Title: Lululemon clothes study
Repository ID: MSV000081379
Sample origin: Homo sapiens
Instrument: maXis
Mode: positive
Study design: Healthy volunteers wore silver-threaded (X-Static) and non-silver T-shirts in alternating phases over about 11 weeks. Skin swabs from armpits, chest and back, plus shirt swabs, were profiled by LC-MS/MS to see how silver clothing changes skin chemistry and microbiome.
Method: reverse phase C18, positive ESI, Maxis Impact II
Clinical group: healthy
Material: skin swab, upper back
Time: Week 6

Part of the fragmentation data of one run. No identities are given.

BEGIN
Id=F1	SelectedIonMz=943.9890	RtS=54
(943.9927 1000)
(439.4232 364)
(830.7153 291)
(107.0841 245)
(546.7902 245)
(802.6872 236)
(644.3763 209)
(591.8176 191)
(759.9018 191)
(931.2549 164)
(255.8566 55)
END

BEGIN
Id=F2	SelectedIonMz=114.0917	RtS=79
(114.0922 1000)
(97.0653 80)
END

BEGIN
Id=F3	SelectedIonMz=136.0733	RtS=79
(136.0745 1000)
(102.9901 217)
END

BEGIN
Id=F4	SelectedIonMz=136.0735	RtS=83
(136.0733 1000)
(109.0256 93)
END

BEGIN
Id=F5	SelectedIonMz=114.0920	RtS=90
(114.0913 1000)
(111.5229 129)
END

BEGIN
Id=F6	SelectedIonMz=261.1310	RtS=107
(261.1319 1000)
(224.1222 146)
(116.0708 118)
(197.0910 118)
(230.9864 118)
(244.0537 100)
(258.8885 95)
(217.0094 82)
(118.0250 73)
END

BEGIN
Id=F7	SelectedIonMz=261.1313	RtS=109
(261.1325 1000)
(113.0590 66)
(114.9450 66)
(245.0751 59)
(195.9881 56)
(244.9162 56)
(217.0856 51)
(247.9454 20)
END

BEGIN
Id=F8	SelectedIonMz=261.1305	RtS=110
(261.1313 1000)
(243.1674 201)
(203.0225 146)
(245.0717 140)
(241.1098 134)
(243.0370 134)
(231.9343 122)
(82.9513 37)
END

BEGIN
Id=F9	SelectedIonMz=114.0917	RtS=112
(114.0915 1000)
(114.0629 273)
(113.0591 210)
(114.2757 77)
END

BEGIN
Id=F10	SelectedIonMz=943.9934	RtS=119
(943.9882 1000)
(774.6347 188)
(441.8055 129)
(275.1243 109)
(864.9185 109)
(720.2794 104)
(260.9012 89)
(841.6154 89)
(940.3798 64)
END

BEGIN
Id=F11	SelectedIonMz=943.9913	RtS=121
(943.9969 1000)
(899.6153 224)
(771.0801 216)
(699.8386 134)
(928.0050 97)
(278.1616 45)
END

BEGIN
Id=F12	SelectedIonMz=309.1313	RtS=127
(309.1292 1000)
(289.9387 195)
(269.9236 190)
(169.1103 165)
(307.1589 165)
(270.9159 135)
(299.8967 135)
(261.0461 130)
(300.9259 110)
(228.1740 95)
(212.9099 80)
(149.0780 30)
END

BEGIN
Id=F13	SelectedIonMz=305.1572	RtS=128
(305.1567 1000)
(247.8795 122)
(233.9101 110)
(113.0603 96)
(278.9097 84)
(202.1355 79)
(137.0610 72)
(247.0055 67)
(299.9215 65)
(303.1766 65)
(276.8879 62)
(209.9592 60)
(223.1363 55)
(246.8584 50)
(86.0967 48)
(280.9388 48)
(257.0683 36)
(263.9014 33)
END

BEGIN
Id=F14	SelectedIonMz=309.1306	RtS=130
(309.1334 1000)
(249.1353 191)
(223.0650 140)
(117.0943 132)
(230.8199 118)
END

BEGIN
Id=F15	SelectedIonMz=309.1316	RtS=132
(309.1306 1000)
(286.0153 224)
(231.0650 184)
(268.9888 163)
(208.8872 143)
(241.0390 109)
END

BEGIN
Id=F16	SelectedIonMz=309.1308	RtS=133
(309.1292 1000)
(161.1067 200)
(289.0545 193)
(262.9674 186)
(217.8698 143)
(239.1229 143)
(307.1766 79)
(259.7800 43)
END

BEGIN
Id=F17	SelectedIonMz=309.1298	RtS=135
(309.1341 1000)
(161.0966 246)
(238.0679 246)
(113.9629 193)
(168.0736 187)
(181.0535 187)
(94.0886 175)
(249.9031 158)
(267.0784 135)
(228.1411 111)
(244.9194 111)
(249.1481 105)
(250.1770 82)
(294.1659 64)
END

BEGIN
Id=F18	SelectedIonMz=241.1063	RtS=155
(241.1040 1000)
(184.1967 333)
(194.9190 246)
(123.0777 202)
(235.0843 193)
(224.0625 149)
END

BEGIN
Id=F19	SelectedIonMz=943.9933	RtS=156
(943.9870 1000)
(618.6644 226)
(734.2330 195)
(781.6131 173)
(803.3929 165)
(749.9927 158)
(805.3076 150)
(850.6360 135)
(427.7505 128)
(687.9058 113)
(818.8368 105)
(936.8242 105)
(890.2518 98)
(453.0065 83)
END

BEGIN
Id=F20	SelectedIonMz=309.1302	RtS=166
(309.1320 1000)
(261.9094 267)
(209.9479 240)
(244.9413 240)
(183.0634 207)
(255.0101 200)
(140.9942 193)
(299.0602 173)
(111.0816 167)
(179.0148 147)
(307.1523 147)
(291.0354 140)
(219.0208 127)
END

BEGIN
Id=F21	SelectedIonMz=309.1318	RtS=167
(309.1323 1000)
(307.1488 223)
(77.0741 205)
(81.0849 193)
(241.9212 169)
(173.0855 163)
(287.0807 163)
(254.8829 151)
(239.0583 133)
(242.0575 108)
(249.1324 102)
(306.6674 66)
(173.7989 36)
END

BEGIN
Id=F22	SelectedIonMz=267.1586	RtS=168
(242.9227 1000)
(249.1450 943)
(196.9205 857)
(150.0889 828)
(179.0627 800)
(249.8087 571)
(231.1106 485)
(84.9733 457)
(152.9841 457)
(209.0716 400)
(245.0317 228)
END

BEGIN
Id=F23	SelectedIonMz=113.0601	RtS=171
(113.0598 1000)
(101.5281 142)
END

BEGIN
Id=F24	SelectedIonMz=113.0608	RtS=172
(113.0593 1000)
END

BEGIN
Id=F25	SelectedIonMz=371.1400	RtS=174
(311.1074 1000)
(312.1129 171)
(335.1577 107)
(320.9149 100)
(181.0562 97)
(221.0324 90)
(236.8036 90)
(242.1257 84)
(355.1680 80)
(309.9228 77)
(326.1374 77)
(328.9198 77)
(265.9860 74)
(369.2323 74)
(311.1827 70)
(335.0446 70)
(181.0348 67)
(314.0488 67)
(352.9983 67)
(344.0091 57)
(312.1812 53)
(290.0849 50)
END

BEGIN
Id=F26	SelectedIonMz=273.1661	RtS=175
(273.1686 1000)
(260.9498 306)
(93.0714 287)
(238.9659 278)
(213.1101 269)
(177.1120 241)
(248.9407 231)
(171.0010 222)
(237.0519 204)
(254.9242 194)
(219.0738 157)
(181.0508 139)
(232.8850 120)
END

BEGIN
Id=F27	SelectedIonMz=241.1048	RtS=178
(230.9198 1000)
(182.8990 611)
END

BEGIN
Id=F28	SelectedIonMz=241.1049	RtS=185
(241.1032 1000)
(219.0530 276)
(225.1130 260)
(174.9137 244)
(138.0327 228)
(239.1136 228)
(127.0844 219)
(207.0234 187)
(207.1294 171)
(178.0646 138)
END

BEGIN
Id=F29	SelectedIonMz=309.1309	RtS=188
(309.1308 1000)
(117.0900 205)
(191.0624 195)
(263.0675 149)
(293.1215 144)
(206.1304 138)
(238.0001 138)
(248.9405 128)
(307.1330 123)
(180.9998 118)
(307.1574 118)
(227.0624 113)
(273.0475 113)
(203.1448 97)
(197.0461 87)
(293.0022 77)
(307.1483 67)
(210.8808 51)
(246.0519 41)
END

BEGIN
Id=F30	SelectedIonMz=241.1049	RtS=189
(241.1063 1000)
(162.1346 198)
(188.0082 198)
(157.0877 180)
(163.0385 135)
(210.1498 135)
(209.0254 99)
END

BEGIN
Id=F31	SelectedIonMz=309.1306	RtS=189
(309.1292 1000)
(194.9050 188)
(307.1523 188)
(290.8924 172)
(289.1560 167)
(113.0632 161)
(251.1227 161)
(259.9083 134)
(299.9043 129)
(293.2032 118)
(271.0307 97)
(307.2357 97)
(192.9858 91)
(228.0687 75)
(284.8444 65)
END

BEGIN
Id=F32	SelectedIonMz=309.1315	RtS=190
(309.1310 1000)
(183.1036 295)
(307.1528 295)
(99.0431 252)
(264.9506 245)
(207.0290 230)
(222.8895 216)
(249.1478 209)
(266.0571 209)
(147.1125 180)
(123.0423 173)
(159.0179 173)
(186.0337 158)
(196.0716 144)
(239.0765 137)
(306.9355 101)
(172.1016 43)
END

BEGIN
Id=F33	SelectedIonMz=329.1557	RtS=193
(329.1580 1000)
(226.0553 90)
(293.1863 85)
(261.1524 68)
(149.0659 66)
(184.9516 66)
(259.1353 66)
(107.0490 55)
(276.9013 55)
(284.1290 55)
(232.0469 52)
(310.9190 52)
(312.8463 52)
(270.2085 49)
(310.2206 41)
(292.2050 38)
(309.0467 33)
END

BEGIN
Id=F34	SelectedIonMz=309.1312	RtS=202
(309.1330 1000)
(153.9512 309)
(307.1976 295)
(176.0297 262)
(251.1260 242)
(200.9709 235)
(101.0590 215)
(242.9009 215)
(292.9409 201)
(298.8811 168)
(293.2103 154)
(212.1553 141)
(271.9956 141)
(225.1580 134)
(307.1452 134)
(98.9976 128)
(125.0965 128)
(172.1200 121)
(227.1586 121)
(117.0922 114)
(205.1310 40)
END

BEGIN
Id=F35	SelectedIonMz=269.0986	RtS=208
(269.0995 1000)
(224.9066 226)
(99.0609 194)
(105.0698 187)
(233.1552 187)
(225.2203 174)
(233.1004 168)
(252.9530 168)
(191.1420 155)
END

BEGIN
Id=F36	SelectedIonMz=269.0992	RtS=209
(269.1009 1000)
(237.9171 103)
(133.0986 90)
(227.0683 84)
(233.1493 84)
(223.1334 79)
(234.9529 79)
(227.1013 71)
(234.1142 71)
(245.0470 71)
(251.0059 52)
(251.1258 52)
END

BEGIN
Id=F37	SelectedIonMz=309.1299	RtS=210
(309.1329 1000)
(108.0445 248)
(153.0309 233)
(274.0851 233)
(307.1827 233)
(249.1228 226)
(227.8734 203)
(240.1433 203)
(247.1309 180)
(272.9521 180)
(273.0805 180)
(127.0373 158)
(275.2006 150)
(156.0735 143)
(251.1512 128)
(306.0398 113)
(290.7194 45)
END

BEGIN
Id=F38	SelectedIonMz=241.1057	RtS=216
(241.1053 1000)
(194.9133 193)
(203.9175 159)
(203.0652 131)
(200.1246 119)
(223.1928 119)
(207.1393 108)
(200.1612 102)
(234.2056 68)
(205.9302 34)
END

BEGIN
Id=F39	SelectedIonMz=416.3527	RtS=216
(416.3510 1000)
(323.8644 112)
(251.0122 79)
(301.0330 79)
(366.6953 79)
(389.8703 70)
(293.2032 65)
(346.3951 65)
(145.0282 62)
(384.0529 62)
(400.2168 62)
(242.1129 48)
(414.8418 48)
(316.0562 37)
(399.0901 37)
(411.3164 34)
(392.9987 22)
END

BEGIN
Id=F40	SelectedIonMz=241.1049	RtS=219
(241.1017 1000)
(165.0407 248)
(153.0923 208)
(164.9230 200)
(172.9962 184)
(195.1136 184)
(182.9043 128)
(232.8939 104)
END

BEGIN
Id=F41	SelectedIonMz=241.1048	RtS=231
(241.1036 1000)
(172.9884 196)
(219.9027 196)
(182.9367 165)
(223.0977 158)
(207.1409 152)
(205.1965 133)
(190.9771 82)
END

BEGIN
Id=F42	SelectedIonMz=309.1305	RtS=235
(309.1320 1000)
(237.8865 274)
(218.8144 236)
(243.0902 217)
(299.9044 204)
(239.0797 191)
(209.0283 185)
(208.0677 178)
(267.1238 172)
(209.1175 166)
(293.1351 159)
(182.0892 153)
(263.1272 153)
(305.0859 153)
(241.1009 146)
(230.9319 127)
(275.1279 96)
(293.0840 89)
(188.0875 83)
(261.1041 57)
END

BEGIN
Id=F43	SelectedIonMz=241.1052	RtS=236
(241.1027 1000)
(222.0609 250)
(223.1335 223)
(218.0991 196)
(166.9317 182)
(219.1415 162)
(217.0387 155)
(200.1980 149)
(225.0444 68)
END

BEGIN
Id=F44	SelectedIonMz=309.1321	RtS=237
(309.1303 1000)
(291.1202 194)
(210.8664 177)
(117.0900 166)
(251.1765 166)
(244.9630 154)
(284.8412 154)
(293.1659 154)
(150.0547 137)
(236.8556 131)
(232.0409 126)
(251.0156 120)
(307.1766 120)
(285.0765 109)
(191.9361 103)
(265.9274 51)
END

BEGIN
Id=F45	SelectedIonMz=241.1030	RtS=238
(241.1047 1000)
(231.0953 201)
(214.9198 182)
(223.9254 182)
(194.1995 175)
(195.0970 130)
END

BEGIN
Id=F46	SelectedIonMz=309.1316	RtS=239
(309.1297 1000)
(167.0678 188)
(238.9223 152)
(302.1116 148)
(139.0779 144)
(230.8679 121)
(147.1027 117)
(219.0556 117)
(162.1013 108)
(307.2081 108)
(239.1594 103)
(270.8565 85)
(225.0081 81)
(260.1167 58)
(289.2639 58)
(223.9727 27)
END

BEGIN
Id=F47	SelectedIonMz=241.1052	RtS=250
(241.1062 1000)
(176.0929 286)
(207.0720 250)
(221.1033 229)
(237.0516 214)
(121.0272 207)
(231.0528 200)
(223.0887 193)
(99.0808 164)
(131.0913 143)
(154.1339 121)
END

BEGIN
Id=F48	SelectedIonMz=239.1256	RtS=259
(239.1242 1000)
(221.0853 125)
(81.0310 105)
(163.0791 105)
(212.9185 91)
(221.1774 77)
(151.0221 59)
(157.1275 59)
END

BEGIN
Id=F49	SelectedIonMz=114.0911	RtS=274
(113.0590 1000)
(114.0917 428)
(114.0477 262)
(114.0666 190)
END

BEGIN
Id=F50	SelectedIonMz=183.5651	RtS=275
(172.0569 1000)
(181.0626 623)
(124.9913 594)
(161.0114 580)
(143.0012 543)
(163.0317 500)
(179.0239 406)
(159.0532 290)
(133.0022 283)
(142.9844 275)
(145.0157 275)
(177.9816 268)
(100.9861 254)
(181.0364 254)
(171.0375 239)
(178.9933 239)
(159.9310 210)
(161.9622 203)
(130.9638 181)
(141.9590 174)
(159.9749 167)
(165.0306 167)
END

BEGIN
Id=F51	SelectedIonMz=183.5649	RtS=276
(172.0575 1000)
(181.0609 700)
(124.9907 600)
(159.9654 456)
(177.9786 389)
(181.0322 389)
(177.9611 378)
(100.9950 333)
(164.0293 333)
(179.0160 300)
(179.0866 300)
(143.0029 289)
(160.9981 267)
(161.0150 256)
(130.9661 244)
(163.0462 244)
(119.0027 189)
(182.0194 178)
(131.0983 144)
END

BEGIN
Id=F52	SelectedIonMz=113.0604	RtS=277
(113.0600 1000)
(90.7706 49)
END

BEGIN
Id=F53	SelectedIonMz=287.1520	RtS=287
(113.0608 1000)
(241.2369 487)
(285.2914 336)
(216.0862 311)
(90.9746 294)
(258.9205 294)
(240.2327 252)
(184.1724 227)
(114.0606 219)
(228.0658 219)
(99.0491 177)
(207.1237 160)
(250.9397 160)
(285.1335 151)
(263.0739 118)
END

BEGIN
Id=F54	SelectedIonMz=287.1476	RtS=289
(113.0606 1000)
(269.9139 298)
(285.1201 234)
(285.2613 218)
(285.2873 194)
(182.0543 177)
(244.9068 177)
(114.0606 153)
(217.1560 153)
(235.1454 137)
(84.9880 129)
(115.0518 121)
(240.2327 121)
END

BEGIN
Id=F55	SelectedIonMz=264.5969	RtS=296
(133.0663 1000)
(221.0294 433)
(124.9963 299)
(240.7300 291)
(222.1351 283)
(134.0677 268)
(255.9617 244)
(235.0538 220)
(119.0875 213)
(130.9980 213)
(161.0107 213)
(173.0200 205)
(212.9421 205)
(193.0828 197)
(244.0817 197)
(233.0429 173)
(142.9994 165)
(204.9484 165)
(227.9997 157)
(163.1073 142)
(133.0436 126)
(253.0738 102)
END

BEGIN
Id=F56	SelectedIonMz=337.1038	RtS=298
(337.1060 1000)
(293.8720 186)
(318.9590 181)
(129.0541 176)
(297.9108 161)
(335.1391 161)
(240.8875 146)
(258.1359 136)
(302.8914 136)
(299.1770 131)
(326.0687 131)
(99.0927 126)
(101.0550 126)
(236.9321 121)
(307.9937 121)
(320.8967 121)
(276.8879 101)
(289.1154 95)
(335.2004 90)
(274.8801 85)
(318.9127 80)
(317.8929 40)
END

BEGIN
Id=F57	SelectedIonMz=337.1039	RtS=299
(337.1045 1000)
(319.1959 196)
(264.1930 179)
(235.8576 167)
(203.1251 161)
(222.0788 155)
(319.0945 149)
(260.9113 143)
(289.2206 143)
(335.2163 137)
(279.1129 131)
(295.2052 113)
(315.0837 101)
(335.1795 101)
(83.0876 77)
(136.0791 65)
END

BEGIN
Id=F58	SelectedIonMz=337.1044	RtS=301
(337.1042 1000)
(236.0966 209)
(305.3754 209)
(222.8842 196)
(124.1053 190)
(335.2238 184)
(108.0447 171)
(123.1134 171)
(266.8869 171)
(242.1288 165)
(319.0950 152)
(138.0517 146)
(189.1080 133)
(279.1633 133)
(136.0584 114)
(248.1939 108)
(302.9234 89)
(99.1009 76)
(274.9073 76)
(321.2366 63)
END

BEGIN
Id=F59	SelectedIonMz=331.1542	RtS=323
(149.0614 1000)
(148.9869 262)
(236.8708 207)
(331.1543 181)
(95.0886 127)
(149.0950 122)
(256.1847 118)
(150.0648 114)
(163.1479 114)
(167.0088 114)
(297.0417 114)
(227.2124 105)
(105.0353 97)
(219.8436 84)
(290.8992 76)
(149.0197 72)
(313.2232 68)
(178.9932 59)
(294.2066 59)
(293.1930 51)
(105.8532 38)
END

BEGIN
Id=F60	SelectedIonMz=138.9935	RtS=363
(84.9599 1000)
(120.9793 440)
(122.9848 138)
(102.9394 55)
END

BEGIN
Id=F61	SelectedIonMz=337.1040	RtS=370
(337.1036 1000)
(328.1580 279)
(320.6650 271)
(319.1156 229)
(235.1699 197)
(335.1721 156)
(277.2229 148)
(275.1115 139)
(212.2016 107)
(228.7370 49)
END

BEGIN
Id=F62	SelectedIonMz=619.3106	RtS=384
(619.3065 1000)
(212.9880 275)
(372.1567 254)
(255.0538 232)
(290.9156 210)
(602.5614 203)
(562.8214 188)
(577.5961 181)
(302.1911 174)
(499.3597 167)
(584.4798 167)
(617.0390 167)
(189.0387 159)
(429.3364 159)
(120.0256 152)
(283.1054 145)
(379.2359 138)
(471.2589 138)
(605.0865 138)
(559.0905 130)
(393.1599 116)
(442.7555 116)
END

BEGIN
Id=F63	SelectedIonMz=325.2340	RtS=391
(325.2308 1000)
(283.1491 235)
(130.9908 206)
(277.0565 206)
(285.1667 198)
(301.2089 169)
(307.1725 169)
(280.0979 154)
(185.0108 147)
(213.0695 140)
(259.2085 140)
(303.1787 132)
(264.2246 118)
(303.1371 96)
(301.1052 59)
END
